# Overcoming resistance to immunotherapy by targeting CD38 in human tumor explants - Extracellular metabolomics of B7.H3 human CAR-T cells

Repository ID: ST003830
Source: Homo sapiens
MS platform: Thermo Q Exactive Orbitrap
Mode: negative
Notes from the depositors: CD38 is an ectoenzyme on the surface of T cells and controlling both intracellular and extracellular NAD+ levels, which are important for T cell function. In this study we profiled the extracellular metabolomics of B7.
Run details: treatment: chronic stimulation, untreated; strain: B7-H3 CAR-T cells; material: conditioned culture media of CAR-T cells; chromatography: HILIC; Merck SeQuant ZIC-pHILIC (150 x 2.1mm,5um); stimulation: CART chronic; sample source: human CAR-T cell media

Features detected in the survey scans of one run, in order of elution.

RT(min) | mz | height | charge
13.94 | 718.426 | 4.2e5 | 1
13.94 | 347.069 | 4.0e5 | -
13.94 | 213.084 | 2.8e5 | -
13.96 | 173.096 | 2.0e6 | -
13.96 | 543.309 | 7.7e5 | -
13.96 | 105.019 | 2.6e5 | -
13.98 | 173.110 | 1.5e6 | -
13.98 | 178.059 | 1.4e6 | -
13.98 | 173.093 | 8.6e5 | -
13.98 | 385.171 | 5.4e5 | -
13.98 | 131.077 | 3.9e5 | -
13.98 | 131.086 | 3.2e5 | -
14.00 | 370.202 | 7.6e5 | -
14.00 | 173.091 | 6.7e5 | -
14.00 | 173.118 | 3.3e5 | -
14.00 | 173.130 | 3.1e5 | -
14.00 | 112.088 | 2.7e5 | -
14.02 | 132.079 | 4.7e5 | -
14.02 | 211.060 | 4.7e5 | -
14.04 | 251.093 | 4.5e5 | -
14.04 | 383.192 | 3.7e5 | -
14.05 | 183.112 | 2.8e6 | -
14.05 | 869.554 | 1.1e6 | 1
14.05 | 154.062 | 7.5e5 | -
14.05 | 891.535 | 5.4e5 | -
14.05 | 122.024 | 4.0e5 | -
14.05 | 209.080 | 2.9e5 | -
14.07 | 173.097 | 2.2e6 | -
14.07 | 173.114 | 1.1e6 | -
14.07 | 531.335 | 4.7e5 | 1
14.07 | 271.080 | 3.9e5 | -
14.07 | 173.166 | 3.5e5 | -
14.07 | 357.224 | 2.9e5 | -
14.09 | 557.304 | 5.0e5 | -
14.11 | 717.423 | 1.1e6 | -
14.11 | 131.077 | 4.6e5 | -
14.11 | 169.098 | 4.5e5 | -
14.11 | 117.036 | 2.6e5 | -
14.13 | 138.093 | 4.9e5 | -
14.17 | 142.051 | 3.4e5 | -
